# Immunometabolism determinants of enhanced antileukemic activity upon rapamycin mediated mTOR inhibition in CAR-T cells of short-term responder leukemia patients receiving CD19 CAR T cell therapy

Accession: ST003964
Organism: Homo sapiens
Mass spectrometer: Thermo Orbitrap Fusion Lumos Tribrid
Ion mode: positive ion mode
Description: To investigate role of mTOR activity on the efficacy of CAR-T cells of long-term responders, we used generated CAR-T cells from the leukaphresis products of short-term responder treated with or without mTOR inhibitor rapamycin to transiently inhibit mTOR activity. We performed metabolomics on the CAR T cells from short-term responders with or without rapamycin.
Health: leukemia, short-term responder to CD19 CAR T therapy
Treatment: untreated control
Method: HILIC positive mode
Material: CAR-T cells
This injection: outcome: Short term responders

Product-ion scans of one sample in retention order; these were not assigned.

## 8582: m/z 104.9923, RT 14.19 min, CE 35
64.0156 = 999 | 74.0645 = 332 | 90.0694 = 286 | 95.0490 = 548

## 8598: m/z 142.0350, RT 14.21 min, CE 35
44.0494 = 917 | 49.0156 = 124 | 54.9806 = 139 | 59.9301 = 999 | 59.9837 = 146 | 118.9671 = 311

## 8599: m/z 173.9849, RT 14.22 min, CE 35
43.1139 = 444 | 50.7249 = 999 | 59.5893 = 525 | 62.3255 = 436 | 62.5250 = 544 | 66.8494 = 434 | 84.9073 = 479 | 123.6930 = 453

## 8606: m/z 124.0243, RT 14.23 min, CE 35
41.9040 = 128 | 42.0337 = 999 | 81.0464 = 293 | 83.0602 = 662

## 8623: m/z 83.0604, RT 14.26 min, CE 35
42.0337 = 999

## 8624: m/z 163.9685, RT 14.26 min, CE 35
40.9871 = 997 | 45.0334 = 414 | 64.9270 = 618 | 71.1052 = 313 | 80.0492 = 363 | 82.0136 = 490 | 100.0241 = 999 | 105.9963 = 293 | 123.0560 = 284

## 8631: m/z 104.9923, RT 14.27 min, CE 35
55.0124 = 398 | 64.0156 = 999 | 95.0489 = 991

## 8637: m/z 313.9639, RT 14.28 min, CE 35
98.9751 = 999 | 116.9856 = 665 | 171.1233 = 256 | 213.1400 = 272 | 249.0593 = 244

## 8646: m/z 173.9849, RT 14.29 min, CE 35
40.5167 = 633 | 42.0957 = 536 | 44.3060 = 567 | 48.0433 = 675 | 48.1833 = 593 | 50.7255 = 999 | 65.2289 = 579 | 87.6149 = 594 | 88.4310 = 561 | 89.2661 = 605 | 102.7893 = 581 | 117.7365 = 618 | 120.3853 = 571 | 163.7249 = 614

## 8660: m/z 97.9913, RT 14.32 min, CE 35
40.0161 = 394 | 42.0338 = 641 | 56.0493 = 999 | 56.9646 = 486 | 77.1048 = 335 | 90.0320 = 352

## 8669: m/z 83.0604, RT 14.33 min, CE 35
42.0337 = 999

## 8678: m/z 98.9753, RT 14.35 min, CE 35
42.0338 = 384 | 43.0177 = 999

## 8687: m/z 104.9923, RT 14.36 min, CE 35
64.0156 = 999 | 70.0716 = 349 | 83.9239 = 349 | 95.0491 = 832 | 102.0746 = 385

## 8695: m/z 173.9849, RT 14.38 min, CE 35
48.4286 = 655 | 50.7248 = 999 | 91.5836 = 623 | 120.1336 = 724 | 132.3399 = 588 | 152.6083 = 523

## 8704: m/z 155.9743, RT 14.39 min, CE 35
58.0649 = 814 | 72.9371 = 374 | 83.0603 = 362 | 86.0962 = 999 | 93.0446 = 270 | 110.0711 = 606

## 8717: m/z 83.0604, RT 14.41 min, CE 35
42.0337 = 999 | 83.0602 = 11

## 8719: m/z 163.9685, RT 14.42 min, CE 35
40.9872 = 822 | 45.0334 = 306 | 45.0718 = 299 | 64.9271 = 739 | 74.0631 = 248 | 79.0294 = 304 | 81.9536 = 467 | 82.0136 = 434 | 100.0242 = 999 | 118.0348 = 328 | 140.9908 = 695

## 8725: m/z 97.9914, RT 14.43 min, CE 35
56.0493 = 999 | 56.9647 = 617 | 59.0581 = 599

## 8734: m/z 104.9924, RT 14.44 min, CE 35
45.0664 = 403 | 48.0392 = 338 | 51.0229 = 441 | 59.9819 = 412 | 64.0158 = 999 | 83.9044 = 375 | 95.0492 = 936 | 102.9872 = 485

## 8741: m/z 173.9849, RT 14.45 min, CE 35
43.0178 = 999 | 59.9997 = 616 | 70.9578 = 885 | 82.0606 = 807 | 124.0507 = 801 | 137.1010 = 613

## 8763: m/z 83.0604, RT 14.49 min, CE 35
42.0337 = 999 | 83.0601 = 11

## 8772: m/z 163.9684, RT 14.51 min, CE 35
40.0221 = 208 | 40.9872 = 549 | 45.0334 = 291 | 58.9331 = 244 | 64.9270 = 751 | 82.0136 = 399 | 100.0241 = 999 | 100.9799 = 247 | 116.8825 = 270 | 118.0348 = 370 | 140.9905 = 488

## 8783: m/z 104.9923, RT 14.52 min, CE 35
60.0182 = 325 | 64.0156 = 759 | 65.9904 = 335 | 77.0382 = 400 | 95.0488 = 999

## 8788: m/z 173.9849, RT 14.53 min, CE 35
46.5947 = 638 | 50.7256 = 999 | 58.4947 = 558 | 60.6779 = 575 | 61.1303 = 547 | 72.2334 = 592 | 119.9321 = 496 | 142.2557 = 620 | 146.1387 = 610

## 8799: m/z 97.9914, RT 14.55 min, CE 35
42.0337 = 812 | 47.0665 = 570 | 49.9871 = 590 | 56.0494 = 999 | 56.9646 = 631 | 90.1115 = 632 | 91.0968 = 615

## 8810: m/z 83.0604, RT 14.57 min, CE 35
42.0337 = 999

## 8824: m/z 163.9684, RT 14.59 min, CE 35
40.9872 = 826 | 45.0334 = 775 | 64.9271 = 626 | 81.9536 = 488 | 85.8863 = 335 | 100.0241 = 999 | 114.9197 = 346 | 140.9903 = 513

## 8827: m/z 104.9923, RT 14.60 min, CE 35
64.0156 = 999 | 73.0621 = 299 | 74.0013 = 330 | 95.0491 = 728 | 102.9064 = 305

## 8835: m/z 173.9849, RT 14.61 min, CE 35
41.3557 = 603 | 44.6273 = 465 | 46.5553 = 413 | 50.7250 = 999 | 52.6588 = 432 | 64.9578 = 440 | 68.0578 = 411 | 70.5338 = 405 | 72.2111 = 532 | 75.8164 = 397 | 84.6915 = 470 | 102.1073 = 494 | 136.5710 = 541

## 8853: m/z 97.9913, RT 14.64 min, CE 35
56.0494 = 999

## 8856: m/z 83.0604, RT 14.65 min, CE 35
42.0337 = 999 | 83.0601 = 11

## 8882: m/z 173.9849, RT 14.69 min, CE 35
43.0752 = 510 | 50.7249 = 999 | 62.6283 = 535 | 62.9568 = 470 | 78.6427 = 430 | 81.0763 = 506 | 83.6891 = 416 | 88.6655 = 494 | 89.4787 = 411 | 120.0945 = 480 | 136.2792 = 453

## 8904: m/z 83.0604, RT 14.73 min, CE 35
42.0337 = 999 | 83.0602 = 11

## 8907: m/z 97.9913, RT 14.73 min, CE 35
42.0338 = 952 | 56.0494 = 999 | 90.8770 = 630

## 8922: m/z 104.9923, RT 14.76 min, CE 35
50.7256 = 316 | 51.2264 = 249 | 53.1800 = 265 | 56.6615 = 252 | 56.7165 = 247 | 60.9682 = 247 | 64.0156 = 999 | 64.2764 = 287 | 70.3611 = 256 | 88.6269 = 233 | 95.0489 = 539

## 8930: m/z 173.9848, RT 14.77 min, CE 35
41.0385 = 577 | 44.0494 = 689 | 70.9576 = 999 | 92.8712 = 599 | 94.0478 = 558 | 102.9753 = 593

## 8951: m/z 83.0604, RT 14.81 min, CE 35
42.0337 = 999

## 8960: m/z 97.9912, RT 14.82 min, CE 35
41.0678 = 430 | 42.0337 = 999 | 56.0494 = 666 | 56.9646 = 567 | 66.0073 = 455 | 70.0651 = 515

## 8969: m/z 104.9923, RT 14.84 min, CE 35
51.0228 = 376 | 61.9691 = 262 | 64.0156 = 999 | 66.9140 = 283 | 81.0743 = 324 | 95.0490 = 729 | 100.0639 = 306

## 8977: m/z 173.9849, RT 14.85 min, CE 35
49.4076 = 515 | 50.2957 = 455 | 50.7252 = 999 | 55.7553 = 603 | 62.4752 = 422 | 63.2749 = 565 | 70.3398 = 478 | 82.2454 = 410 | 86.0598 = 656 | 89.4011 = 425 | 92.9626 = 394 | 123.6489 = 486

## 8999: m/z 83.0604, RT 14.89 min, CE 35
42.0337 = 999

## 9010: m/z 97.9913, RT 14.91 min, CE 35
43.0177 = 437 | 56.0493 = 999 | 56.9646 = 709

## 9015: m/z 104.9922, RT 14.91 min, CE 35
64.0156 = 999 | 79.0542 = 366 | 95.0491 = 610 | 98.9148 = 369

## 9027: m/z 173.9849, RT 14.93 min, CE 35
44.0495 = 747 | 59.0102 = 770 | 70.9366 = 658 | 86.0963 = 999 | 112.0772 = 971

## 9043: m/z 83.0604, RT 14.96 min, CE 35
42.0337 = 999

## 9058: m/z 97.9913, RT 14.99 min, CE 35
50.7252 = 999 | 51.3423 = 613 | 55.5367 = 541 | 56.0493 = 845 | 60.5414 = 550 | 83.3091 = 531

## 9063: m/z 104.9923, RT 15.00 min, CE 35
45.0149 = 319 | 45.0333 = 313 | 64.0137 = 303 | 64.0156 = 999 | 95.0491 = 718

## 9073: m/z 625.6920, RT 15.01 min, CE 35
86.9957 = 879 | 97.9648 = 714 | 123.0215 = 707 | 139.1798 = 815 | 149.9792 = 721 | 159.1248 = 704 | 180.2177 = 811 | 195.9120 = 782 | 221.8071 = 734 | 341.8116 = 806 | 364.0455 = 763 | 436.3882 = 999 | 564.2729 = 822

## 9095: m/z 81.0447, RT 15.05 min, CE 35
42.0337 = 999

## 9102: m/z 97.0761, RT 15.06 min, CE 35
42.0337 = 290 | 43.0178 = 60 | 43.0416 = 114 | 56.0368 = 140 | 56.0493 = 333 | 70.0649 = 140 | 80.0492 = 65 | 82.0524 = 66 | 89.1212 = 41 | 97.0758 = 999

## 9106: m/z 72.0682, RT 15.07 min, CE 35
42.0337 = 999 | 42.1520 = 21 | 43.0415 = 392 | 44.0493 = 141 | 48.8453 = 19 | 50.7250 = 41 | 53.0385 = 30 | 55.0541 = 811 | 56.0493 = 120 | 57.0571 = 611 | 57.5445 = 22 | 62.1731 = 21

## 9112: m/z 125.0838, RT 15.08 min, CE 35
42.0337 = 999 | 43.0307 = 59 | 43.0371 = 374

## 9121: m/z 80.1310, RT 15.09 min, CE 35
42.0417 = 109 | 44.0463 = 296 | 60.0744 = 269 | 61.0918 = 100 | 62.0885 = 999 | 66.9549 = 48

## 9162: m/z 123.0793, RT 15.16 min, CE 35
42.0337 = 999 | 44.9032 = 56 | 51.9144 = 50 | 64.9801 = 56 | 67.9440 = 50 | 82.0524 = 129 | 86.0224 = 56 | 123.0789 = 163

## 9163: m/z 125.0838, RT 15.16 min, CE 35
42.0337 = 999 | 43.0308 = 73 | 43.0371 = 454 | 83.0601 = 39 | 114.9280 = 12 | 125.0846 = 21

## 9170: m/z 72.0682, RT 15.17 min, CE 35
41.4101 = 15 | 42.0337 = 938 | 43.0177 = 56 | 43.0415 = 274 | 43.6562 = 13 | 44.0493 = 217 | 53.0384 = 50 | 54.0338 = 22 | 55.0178 = 18 | 55.0541 = 999 | 56.0493 = 151 | 57.0571 = 719 | 59.5358 = 15 | 62.9162 = 15

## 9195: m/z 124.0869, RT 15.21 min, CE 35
42.0337 = 999 | 124.0867 = 131

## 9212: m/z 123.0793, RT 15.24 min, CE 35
41.0259 = 98 | 42.0337 = 999 | 71.9776 = 32 | 82.0524 = 96 | 123.0793 = 61

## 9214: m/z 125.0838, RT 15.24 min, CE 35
40.0690 = 19 | 42.0337 = 999 | 43.0308 = 79 | 43.0371 = 441 | 43.9946 = 21 | 56.0493 = 23 | 65.9894 = 20 | 71.0717 = 19 | 83.0602 = 30 | 99.8560 = 21 | 114.9474 = 24 | 125.0839 = 25

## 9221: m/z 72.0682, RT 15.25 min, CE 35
42.0337 = 888 | 43.0178 = 52 | 43.0415 = 251 | 44.0493 = 209 | 45.2217 = 20 | 50.7250 = 50 | 53.0385 = 40 | 55.0176 = 29 | 55.0541 = 999 | 56.0493 = 167 | 57.0571 = 722 | 60.2572 = 20 | 66.2938 = 20 | 68.8828 = 19

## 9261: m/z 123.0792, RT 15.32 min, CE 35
41.0259 = 138 | 42.0337 = 999 | 54.0336 = 32 | 82.0524 = 191 | 123.0791 = 51

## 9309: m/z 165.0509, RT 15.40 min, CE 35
42.1065 = 543 | 42.4613 = 606 | 48.3847 = 547 | 49.5254 = 569 | 50.7255 = 999 | 51.6432 = 561 | 51.7498 = 550 | 51.9755 = 553 | 55.6034 = 549 | 84.7933 = 543 | 96.2498 = 591 | 114.9585 = 608 | 118.6929 = 662 | 130.2128 = 694

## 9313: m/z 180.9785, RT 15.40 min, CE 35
50.1027 = 554 | 50.2775 = 515 | 50.7251 = 999 | 54.5028 = 507 | 57.1049 = 533 | 58.5255 = 480 | 63.0727 = 510 | 64.9965 = 451 | 65.7876 = 472 | 77.6963 = 485 | 103.9646 = 505 | 108.7997 = 603 | 130.5392 = 491 | 168.5743 = 539

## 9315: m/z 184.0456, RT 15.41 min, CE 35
47.0607 = 976 | 61.0608 = 783 | 65.0148 = 783 | 89.8739 = 858 | 174.0965 = 999

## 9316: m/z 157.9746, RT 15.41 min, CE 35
51.5737 = 661 | 52.9549 = 520 | 72.3460 = 511 | 78.7475 = 615 | 79.1002 = 533 | 87.5702 = 553 | 123.1461 = 469 | 149.5583 = 560 | 149.5728 = 570 | 149.5972 = 709 | 149.6047 = 896 | 149.6127 = 999 | 149.6211 = 900 | 149.6293 = 695
